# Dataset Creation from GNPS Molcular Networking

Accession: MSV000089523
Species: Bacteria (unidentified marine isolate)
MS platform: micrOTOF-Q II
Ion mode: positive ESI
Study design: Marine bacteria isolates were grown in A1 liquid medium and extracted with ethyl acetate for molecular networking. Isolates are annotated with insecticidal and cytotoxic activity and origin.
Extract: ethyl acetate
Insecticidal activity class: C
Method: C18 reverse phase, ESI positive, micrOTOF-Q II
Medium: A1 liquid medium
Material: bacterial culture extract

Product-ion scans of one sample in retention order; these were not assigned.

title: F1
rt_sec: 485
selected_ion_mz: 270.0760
mz_array: [270.0759,130.0649,115.0524,154.0646,103.0517,131.0679,129.0570,140.0498,170.0633,128.0508,143.0726,142.0643,155.0666,133.0503,104.0514]
intensity_array: [1.00,0.45,0.12,0.12,0.08,0.07,0.06,0.04,0.04,0.03,0.03,0.03,0.03,0.02,0.02]

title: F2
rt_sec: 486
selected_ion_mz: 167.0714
mz_array: [91.0491,115.0538,111.0302,108.0405,122.0575,94.0637,97.0644,104.0674,148.0892,121.0674,89.0158,103.0505,107.0639,106.0597,96.1082,120.9492]
intensity_array: [1.00,0.50,0.39,0.37,0.37,0.35,0.35,0.31,0.31,0.30,0.28,0.26,0.20,0.13,0.12,0.10]

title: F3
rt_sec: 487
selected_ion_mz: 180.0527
mz_array: [90.0322,103.0304,136.0226,110.0512,111.0926,92.0363,109.0666,91.0441,106.0646,95.0518,100.0629,117.0489,87.0595,118.0602,92.9816,138.9995,105.0632,119.0621]
intensity_array: [1.00,0.69,0.51,0.35,0.34,0.33,0.32,0.32,0.29,0.28,0.27,0.27,0.26,0.25,0.25,0.24,0.21,0.21]

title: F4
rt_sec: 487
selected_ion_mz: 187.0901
mz_array: [115.0477,118.0586,116.0490,91.0498,103.0392,104.0572,114.0294,126.0384,108.0406,109.0896,95.0589,117.0492,107.0583,145.0699,131.0854,102.0558,121.0744,124.0706]
intensity_array: [1.00,0.98,0.75,0.69,0.69,0.67,0.51,0.49,0.44,0.44,0.44,0.44,0.42,0.42,0.41,0.40,0.39,0.35]

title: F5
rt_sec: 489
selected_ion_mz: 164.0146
mz_array: [103.0504,130.0535,146.0383,102.0418,106.0525,109.0518,129.9669,130.1299]
intensity_array: [1.00,0.53,0.30,0.27,0.18,0.14,0.14,0.14]

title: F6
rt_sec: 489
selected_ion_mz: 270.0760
mz_array: [270.0765,130.0642,115.0551,154.0665,103.0507,129.0546,140.0488,131.0680,142.0636,170.0630,128.0468,143.0711,133.0539,102.0455]
intensity_array: [1.00,0.36,0.09,0.08,0.06,0.05,0.04,0.04,0.04,0.04,0.02,0.02,0.02,0.02]

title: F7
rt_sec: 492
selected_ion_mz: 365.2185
mz_array: [365.2151,363.1733,107.0471,121.0610,111.0489,322.1307,109.0735,95.0441,103.0519,124.0809,307.1254,346.1213,347.1487,125.1112,348.1695,110.0645,314.1355,277.0861]
intensity_array: [1.00,0.14,0.11,0.07,0.05,0.05,0.05,0.04,0.04,0.04,0.04,0.03,0.03,0.03,0.03,0.03,0.03,0.03]

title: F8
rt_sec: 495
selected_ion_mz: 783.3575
mz_array: [573.2106,574.2266,591.2329,305.1133,614.2381,363.0762,575.1756,351.1589,288.1109,592.2218,477.2406,352.1450,381.0410,331.1355,328.1218,595.2013,404.0681,383.0713]
intensity_array: [1.00,0.73,0.68,0.51,0.50,0.27,0.25,0.25,0.24,0.24,0.23,0.21,0.20,0.20,0.19,0.17,0.16,0.15]

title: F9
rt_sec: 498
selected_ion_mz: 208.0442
mz_array: [98.0576,114.0878,92.0460,107.0627,108.1005,106.0589,140.0703,110.0576,127.0835,138.1143,94.0740,115.0592,94.0215,100.0812,102.0378,117.0514,155.0714,124.0794]
intensity_array: [1.00,0.96,0.17,0.17,0.14,0.14,0.14,0.13,0.12,0.11,0.11,0.10,0.09,0.09,0.09,0.09,0.08,0.08]

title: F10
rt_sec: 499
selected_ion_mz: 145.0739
mz_array: [128.0441,118.0494,91.0524,102.0350,113.0411]
intensity_array: [1.00,0.40,0.33,0.31,0.28]

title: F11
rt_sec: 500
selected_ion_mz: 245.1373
mz_array: [120.0791,103.0520,154.0757,98.0537,121.0826,104.0549,125.0703,105.0663,153.0663,91.0506,137.0687,131.0480]
intensity_array: [1.00,0.62,0.19,0.16,0.10,0.07,0.07,0.07,0.05,0.05,0.04,0.04]

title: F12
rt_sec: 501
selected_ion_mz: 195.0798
mz_array: [113.0613,122.0729,121.0798,117.0645,124.1081,118.0496,107.0441,123.1094,97.0093,96.0412,137.0685,93.0452,135.0530,111.0480,146.0599,128.0743,121.0098,115.0499]
intensity_array: [1.00,0.97,0.86,0.82,0.75,0.69,0.69,0.64,0.59,0.48,0.47,0.46,0.42,0.39,0.34,0.33,0.31,0.26]

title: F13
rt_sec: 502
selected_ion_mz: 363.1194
mz_array: [91.0498,125.0338,120.0439,112.0356,345.1160,110.0209,347.1353,143.0785,344.1010,130.0615,348.1343,155.0442,361.1456,144.0817,343.1139,92.0425,167.0483,163.0550]
intensity_array: [1.00,0.86,0.77,0.68,0.52,0.48,0.43,0.40,0.33,0.32,0.30,0.29,0.25,0.24,0.24,0.22,0.20,0.19]

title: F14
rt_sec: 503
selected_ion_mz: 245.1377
mz_array: [120.0794,103.0518,98.0532,154.0747,121.0824,91.0507,104.0552,153.0676,105.0686,137.0695,112.0270]
intensity_array: [1.00,0.74,0.20,0.15,0.10,0.08,0.08,0.06,0.05,0.05,0.05]

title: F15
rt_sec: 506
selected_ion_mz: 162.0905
mz_array: [114.0961,128.0438,117.0520,120.0543,91.0618,105.0683,146.0653,100.0445,126.0071]
intensity_array: [1.00,0.18,0.17,0.14,0.14,0.14,0.14,0.12,0.06]

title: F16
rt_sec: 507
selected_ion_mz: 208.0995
mz_array: [103.0526,130.0650,107.0542,106.0640,94.0480,122.0604,98.0569,133.0493,105.0666,118.0602,111.0267,110.0568,149.1041,102.0512,117.0552,131.0557,136.1007,124.0749]
intensity_array: [1.00,0.84,0.35,0.33,0.28,0.22,0.21,0.21,0.21,0.21,0.18,0.16,0.16,0.15,0.15,0.15,0.15,0.14]

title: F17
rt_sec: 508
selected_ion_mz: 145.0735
mz_array: [145.0713,128.0495,127.0298,131.0716,91.0398,129.0445,102.0447,127.1201,112.0175,130.0018]
intensity_array: [1.00,0.61,0.43,0.38,0.38,0.31,0.24,0.15,0.12,0.06]

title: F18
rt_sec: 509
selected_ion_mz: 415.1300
mz_array: [415.1323,383.1058,143.0716,397.1240,365.1021,144.0826,384.1076,347.0790,398.1272,145.0863,113.0032,154.0602,385.0986,413.1779,285.1380,338.1278,302.0884,142.0715]
intensity_array: [1.00,0.15,0.08,0.06,0.03,0.03,0.02,0.02,0.01,0.01,0.01,0.01,0.01,0.01,0.01,0.01,0.01,0.01]

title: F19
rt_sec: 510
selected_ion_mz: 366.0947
mz_array: [364.2484,168.0825,252.0722,108.0724,110.0574,107.0678,143.0893,103.0467,349.1159,346.2322,347.1699,154.0661,351.1077,273.0924,320.1142,348.2088,105.0644,301.0490]
intensity_array: [1.00,0.34,0.24,0.11,0.09,0.08,0.08,0.08,0.08,0.07,0.07,0.07,0.07,0.06,0.06,0.06,0.06,0.06]

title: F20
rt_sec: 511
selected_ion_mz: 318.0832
mz_array: [259.0430,316.1164,103.0477,299.1535,283.1347,301.1512,260.0512,273.1176,124.0583,135.0840,258.0458,130.0609,276.1038,302.1786,91.0493,106.0644,300.1258,290.1780]
intensity_array: [1.00,0.22,0.19,0.18,0.17,0.16,0.15,0.12,0.11,0.10,0.10,0.10,0.10,0.09,0.09,0.09,0.09,0.09]

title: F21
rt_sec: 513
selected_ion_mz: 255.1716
mz_array: [130.1204,154.0680,115.0534,112.1083,155.0688,117.0516,139.0530,127.0669,109.0949,128.0493,156.0736,98.0594,108.0736,97.0638,145.0640,88.0691,116.0624,131.1256]
intensity_array: [1.00,0.46,0.22,0.22,0.17,0.12,0.09,0.09,0.09,0.08,0.07,0.07,0.06,0.06,0.06,0.05,0.05,0.05]

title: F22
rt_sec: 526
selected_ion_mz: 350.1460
mz_array: [130.0638,348.1754,131.0662,103.0500,330.1792]
intensity_array: [1.00,0.17,0.17,0.07,0.05]

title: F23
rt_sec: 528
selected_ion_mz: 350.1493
mz_array: [130.0631,348.1782,103.0522,132.0705,131.0709,306.1242,289.0205,107.0687,333.1108]
intensity_array: [1.00,0.11,0.10,0.10,0.10,0.06,0.06,0.05,0.05]

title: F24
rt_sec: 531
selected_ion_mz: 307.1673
mz_array: [110.0474,109.0737,137.0732,125.0718,127.0355,181.1326,97.0723,111.0626,138.0814,305.1514,118.0626,280.1717,130.0639,289.0934,261.1617,120.0679,139.0813,291.1112]
intensity_array: [1.00,0.60,0.37,0.36,0.34,0.29,0.26,0.24,0.19,0.18,0.12,0.12,0.11,0.11,0.11,0.10,0.10,0.09]

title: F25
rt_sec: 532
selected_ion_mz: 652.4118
mz_array: [635.3812,652.4149,437.1329,435.1750,438.1916,636.4026,436.1663,650.2411,439.1652,354.2164,434.1365,299.1197,300.1342,323.1056,322.0995,340.1306,403.1408,429.1212]
intensity_array: [1.00,0.76,0.43,0.39,0.33,0.30,0.25,0.22,0.22,0.20,0.19,0.18,0.17,0.17,0.17,0.17,0.16,0.16]

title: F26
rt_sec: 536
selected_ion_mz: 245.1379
mz_array: [120.0797,103.0517,98.0557,154.0752,121.0821,91.0503,104.0549]
intensity_array: [1.00,0.45,0.30,0.13,0.10,0.04,0.04]

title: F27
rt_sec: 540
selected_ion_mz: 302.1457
mz_array: [284.1389,302.1415,130.0595,147.0902,287.1246,286.1454,285.1479,283.1093,91.0511,107.0513,300.1192,114.0434,261.1118,154.0706,132.0571,282.1040,113.0742,120.0725]
intensity_array: [1.00,0.73,0.35,0.27,0.22,0.21,0.21,0.20,0.19,0.19,0.19,0.19,0.17,0.15,0.15,0.13,0.13,0.11]

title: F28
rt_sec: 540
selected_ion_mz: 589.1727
mz_array: [317.0528,345.0575,372.1436,347.1115,346.1031,340.0716,343.0766,386.0840,373.1435,299.0519,543.1781,344.1553,348.0880,303.0887,342.1000,349.1071,120.0750,544.1620]
intensity_array: [1.00,0.87,0.70,0.62,0.57,0.38,0.36,0.32,0.30,0.28,0.26,0.26,0.24,0.19,0.18,0.18,0.17,0.17]

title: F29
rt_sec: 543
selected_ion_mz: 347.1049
mz_array: [347.1098,328.1441,345.1446,329.1615,345.2391,121.0605,130.0632,317.0621,95.0074,331.1037,297.0985,295.0848,301.1447,109.0676,278.0940,309.0412,275.1475,327.1348]
intensity_array: [1.00,0.23,0.09,0.09,0.08,0.07,0.06,0.06,0.05,0.05,0.05,0.05,0.05,0.05,0.05,0.05,0.04,0.04]

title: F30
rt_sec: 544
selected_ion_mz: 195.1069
mz_array: [121.0734,134.0809,106.0592,95.0520,94.0639,120.0649,123.0810,108.0679,97.0262,93.0621,107.0751,98.0598,96.0683,149.1171,151.1175,126.0500,150.1194,103.0473]
intensity_array: [1.00,0.27,0.25,0.24,0.24,0.24,0.22,0.22,0.21,0.19,0.18,0.17,0.15,0.14,0.13,0.13,0.13,0.12]

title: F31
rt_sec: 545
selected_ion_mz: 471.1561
mz_array: [471.1584,383.1055,143.0739,384.1055,469.1766,144.0826,365.0925,343.1081,120.0806,385.1255,366.1024,269.0909,110.0697]
intensity_array: [1.00,0.40,0.12,0.11,0.07,0.06,0.05,0.04,0.03,0.03,0.02,0.02,0.02]

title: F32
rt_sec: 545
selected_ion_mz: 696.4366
mz_array: [696.4380,679.4155,377.1397,680.4188,376.1342,323.1446,372.1307,383.1022,399.1216,450.1688,373.1349,448.1881,393.1410,277.1390,392.1209,363.0960,441.3094,324.1345]
intensity_array: [1.00,0.42,0.41,0.27,0.20,0.17,0.15,0.14,0.13,0.13,0.12,0.11,0.10,0.10,0.10,0.10,0.10,0.09]

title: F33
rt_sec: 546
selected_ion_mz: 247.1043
mz_array: [120.0790,103.0513,98.0547,115.0542,118.0635,130.0642,117.0605,121.0809,132.0818,104.0536,91.0495,116.0540,154.0746,105.0670,131.0641,143.0665]
intensity_array: [1.00,0.58,0.35,0.29,0.19,0.18,0.14,0.12,0.09,0.08,0.07,0.06,0.05,0.05,0.04,0.04]

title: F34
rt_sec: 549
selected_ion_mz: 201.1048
mz_array: [130.0650,115.0612,117.0520,102.0883,131.0730,106.0742,140.1153,143.0758,132.0738,141.0513,123.0510,135.9427,130.9538,92.0419,98.0498,91.0481,113.0400,125.0626]
intensity_array: [1.00,0.71,0.33,0.25,0.25,0.24,0.22,0.22,0.21,0.20,0.20,0.20,0.19,0.18,0.17,0.17,0.16,0.16]

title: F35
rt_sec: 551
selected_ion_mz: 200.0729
mz_array: [103.0518,91.0597,125.0660,92.0503,116.0629,117.0560,95.0632,143.0671,121.0703,105.0239,109.0700,173.0607,131.0463,104.0499,107.0566,153.0917,114.9623,118.0447]
intensity_array: [1.00,0.48,0.43,0.35,0.33,0.33,0.26,0.26,0.25,0.23,0.23,0.22,0.21,0.21,0.21,0.21,0.19,0.19]

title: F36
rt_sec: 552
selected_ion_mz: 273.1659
mz_array: [273.1652,106.0625,271.1427,147.0892,130.0701,98.0561,103.0507,168.0609,179.7817,107.0523,127.0582,113.0697,136.0873,182.0805,257.0898,108.0383,110.0815,102.9705]
intensity_array: [1.00,0.06,0.05,0.05,0.05,0.05,0.04,0.04,0.04,0.04,0.03,0.03,0.03,0.03,0.03,0.03,0.03,0.02]

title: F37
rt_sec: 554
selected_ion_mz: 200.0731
mz_array: [103.0496,115.0563,127.0533,102.0476,117.0594,105.0304,116.0508,100.0255,145.0666,111.0210,144.0657,104.0586,107.0562,128.0578,130.0646,155.0491,139.0494,95.0514]
intensity_array: [1.00,0.81,0.49,0.43,0.38,0.28,0.20,0.19,0.18,0.16,0.16,0.15,0.15,0.15,0.14,0.14,0.13,0.12]

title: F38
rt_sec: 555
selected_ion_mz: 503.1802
mz_array: [503.1855,284.1338,130.0642,432.1697,501.2097,403.1718,392.1034,466.2302,460.1528,433.1589,312.1076,486.1958,344.1495,389.1180,285.1350,332.1624,485.1418,127.0364]
intensity_array: [1.00,0.33,0.24,0.18,0.17,0.17,0.11,0.10,0.10,0.10,0.10,0.10,0.09,0.09,0.09,0.09,0.09,0.09]

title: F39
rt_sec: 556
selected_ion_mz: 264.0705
mz_array: [103.0511,105.0329,115.0540,104.0523,91.0537,140.0706,102.0492,186.0601,200.0702,135.0873,145.0611,107.0481,117.0765,262.1645,131.0429,116.0615,137.0431,94.0250]
intensity_array: [1.00,0.60,0.21,0.18,0.11,0.10,0.09,0.08,0.07,0.07,0.07,0.06,0.06,0.06,0.06,0.05,0.05,0.04]

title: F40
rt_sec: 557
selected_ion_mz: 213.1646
mz_array: [140.1444,94.0254,115.0512,114.0885,100.0715,116.0490,95.0571,141.1445,121.0778,98.0587,86.0905,108.0732,113.0480,154.0769,117.0617,97.0076,135.0837,96.0672]
intensity_array: [1.00,0.86,0.49,0.45,0.38,0.25,0.20,0.15,0.13,0.13,0.12,0.11,0.11,0.11,0.11,0.11,0.11,0.10]

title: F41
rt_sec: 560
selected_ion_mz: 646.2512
mz_array: [284.1361,483.1826,348.1292,130.0647,366.1357,364.1084,361.1318,306.1183,362.1435,146.0651,618.2517,517.1879,136.0786,320.1210,628.2474,484.1860,303.1170,363.1693]
intensity_array: [1.00,0.67,0.53,0.39,0.37,0.33,0.30,0.30,0.29,0.22,0.22,0.20,0.19,0.19,0.17,0.16,0.16,0.15]

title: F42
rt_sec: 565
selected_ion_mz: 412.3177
mz_array: [412.3207,130.0658,393.1299,284.1420,375.1723,103.0505,395.2013,410.1083,98.0940,107.0614,285.1054,410.2799,299.1241,313.1148,312.1141,346.1211,293.1189,123.0749]
intensity_array: [1.00,0.07,0.05,0.05,0.04,0.04,0.04,0.04,0.03,0.03,0.03,0.03,0.03,0.03,0.03,0.02,0.02,0.02]

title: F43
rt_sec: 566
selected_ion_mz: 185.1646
mz_array: [94.0234,115.0512,113.0033,95.0204,124.0211,103.0529,98.0543,125.0527,130.0604,126.0399,114.9053,116.0049,97.0453,120.0651,160.0932]
intensity_array: [1.00,0.95,0.40,0.39,0.36,0.28,0.27,0.26,0.25,0.17,0.12,0.11,0.11,0.11,0.07]

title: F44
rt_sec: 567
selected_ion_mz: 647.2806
mz_array: [630.2560,467.1905,602.2625,612.2431,631.2579,468.1883,449.1854,284.1308,304.1279,293.1289,136.0706,428.1802,338.1434,366.1400,130.0668,613.2578,363.1282,362.1516]
intensity_array: [1.00,0.78,0.40,0.39,0.35,0.26,0.23,0.20,0.20,0.18,0.18,0.16,0.16,0.15,0.14,0.14,0.13,0.12]

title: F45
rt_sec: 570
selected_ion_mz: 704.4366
mz_array: [704.4346,284.1253,558.3745,269.1076,421.1450,702.3024,404.1731,428.3097,298.1286,314.1378,376.0906,419.1533,546.1562,431.3375,397.2009,130.0671,448.1938,384.1030]
intensity_array: [1.00,0.03,0.02,0.02,0.02,0.02,0.01,0.01,0.01,0.01,0.01,0.01,0.01,0.01,0.01,0.01,0.01,0.01]

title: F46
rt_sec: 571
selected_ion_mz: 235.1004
mz_array: [115.0555,104.0505,103.0532,117.0549,205.0733,206.0812,91.0454,106.0653,134.0884,140.0524,113.0374,102.0469,116.0466,180.0802,152.0605,128.0637,120.0742,105.0707]
intensity_array: [1.00,0.78,0.75,0.75,0.63,0.54,0.31,0.31,0.26,0.25,0.24,0.21,0.21,0.20,0.19,0.19,0.15,0.15]

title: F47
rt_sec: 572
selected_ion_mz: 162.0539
mz_array: [118.0637,116.0461,89.0356,91.0519,119.0630,117.0620,105.0728,92.0518,114.1133,144.0433,107.0636]
intensity_array: [1.00,0.56,0.46,0.18,0.14,0.11,0.10,0.08,0.06,0.06,0.05]

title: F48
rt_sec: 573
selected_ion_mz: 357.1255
mz_array: [357.1283,97.0723,282.0930,355.1696,109.0692,98.0730,339.1460,137.1046,341.1528,296.1114,323.1159,110.0719,267.0667,300.1163,338.1425,340.1302,310.1220,311.1391]
intensity_array: [1.00,0.07,0.04,0.03,0.02,0.02,0.02,0.02,0.01,0.01,0.01,0.01,0.01,0.01,0.01,0.01,0.01,0.01]

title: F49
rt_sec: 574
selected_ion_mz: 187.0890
mz_array: [109.0376,91.0504,104.0557,159.0861,116.0563,114.0299,110.0416,117.0484,115.1010,127.0729,112.0233,94.0564,102.0299,128.0262,113.0349,187.0879,107.0725,125.0878]
intensity_array: [1.00,0.36,0.34,0.21,0.18,0.13,0.12,0.12,0.12,0.12,0.11,0.11,0.11,0.10,0.09,0.08,0.07,0.06]

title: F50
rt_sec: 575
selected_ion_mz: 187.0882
mz_array: [118.0594,109.0389,91.0550,117.0501,115.0464,104.0500,106.0657,128.0507,126.0322,89.0363,102.0414,134.0559,129.0836,100.0193,159.0987,125.0263,110.0071,105.9964]
intensity_array: [1.00,0.71,0.50,0.31,0.30,0.28,0.27,0.24,0.23,0.22,0.22,0.20,0.19,0.18,0.17,0.17,0.13,0.12]

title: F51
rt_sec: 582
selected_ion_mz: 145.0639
mz_array: [115.0475,113.0284,101.0300,102.0842]
intensity_array: [1.00,0.79,0.45,0.28]

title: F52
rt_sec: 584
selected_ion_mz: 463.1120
mz_array: [378.1525,286.1501,461.2396,243.0492,94.0332,330.1058,443.1558,279.1226,270.1063,410.2986,444.1420,444.2927,446.1978,262.0910,287.1321,317.1444,405.1727,427.1482]
intensity_array: [1.00,0.35,0.34,0.27,0.25,0.22,0.22,0.21,0.18,0.17,0.17,0.17,0.15,0.14,0.14,0.14,0.14,0.14]

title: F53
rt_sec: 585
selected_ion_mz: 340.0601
mz_array: [338.1445,323.0852,322.1086,130.0647,279.0606,117.0901,270.0643,326.0379,324.0869,121.0250,298.1004,142.0471,306.1036,129.0570,294.2750,321.1107,95.0554,279.1812]
intensity_array: [1.00,0.64,0.48,0.47,0.47,0.46,0.46,0.44,0.43,0.41,0.37,0.37,0.35,0.33,0.32,0.32,0.29,0.29]

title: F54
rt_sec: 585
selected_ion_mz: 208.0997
mz_array: [120.0409,130.0657,95.0091,117.0548,104.0515,91.0493,103.0526,144.0823,105.0715,94.0637,121.0675,106.0690,107.0520,102.0432,93.0503,146.0499,113.0812,157.0735]
intensity_array: [1.00,0.40,0.30,0.30,0.25,0.24,0.24,0.22,0.20,0.17,0.17,0.16,0.16,0.15,0.14,0.13,0.12,0.11]

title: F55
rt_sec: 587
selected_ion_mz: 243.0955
mz_array: [103.0518,104.0503,116.0482,118.0623,130.0617,91.0507,117.0529,145.0760,102.0417,172.0871,128.0480,119.0609]
intensity_array: [1.00,0.29,0.28,0.26,0.20,0.13,0.12,0.12,0.07,0.05,0.05,0.04]

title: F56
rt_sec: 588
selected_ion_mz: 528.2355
mz_array: [130.0639,286.1539,287.1579,131.0684,243.0894,172.0880]
intensity_array: [1.00,0.88,0.14,0.12,0.10,0.10]

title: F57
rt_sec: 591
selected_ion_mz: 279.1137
mz_array: [91.0498,103.0514,107.0554,277.0993,122.9947,115.0507,276.1103,130.0642,262.1698,121.0670,151.0897,105.0751,265.1108,96.0324,108.0426,248.1650,261.1282,137.9923]
intensity_array: [1.00,0.84,0.42,0.36,0.32,0.31,0.28,0.26,0.22,0.22,0.19,0.18,0.18,0.17,0.17,0.17,0.17,0.16]

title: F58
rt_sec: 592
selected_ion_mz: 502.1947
mz_array: [286.1502,172.0821,130.0602,276.1218,405.1904,486.1273,320.0756,275.0923,359.1019,103.0486,243.0831,283.1115,374.1294,328.1249,469.1518,305.1080,500.1765,218.1291]
intensity_array: [1.00,0.78,0.77,0.68,0.65,0.64,0.61,0.60,0.59,0.53,0.50,0.50,0.50,0.49,0.48,0.46,0.46,0.44]

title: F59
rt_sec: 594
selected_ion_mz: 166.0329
mz_array: [133.0540,95.9976,166.0292,121.0460,115.0465,95.0549,122.0654,136.0781,109.1100,148.0235,146.9903,108.0563,143.0362,120.0442,97.0723]
intensity_array: [1.00,0.69,0.63,0.49,0.47,0.46,0.45,0.38,0.37,0.35,0.33,0.30,0.21,0.20,0.13]

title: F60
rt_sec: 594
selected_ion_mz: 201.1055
mz_array: [107.0528,131.0458,115.0593,103.0505,102.0398,125.0675,93.0368,129.0600,184.0873,89.0296,91.0476,98.0907,104.0548,117.0832,145.0701,116.0465,124.0071,137.0837]
intensity_array: [1.00,0.32,0.23,0.20,0.20,0.18,0.17,0.13,0.12,0.12,0.12,0.12,0.11,0.10,0.10,0.10,0.10,0.09]
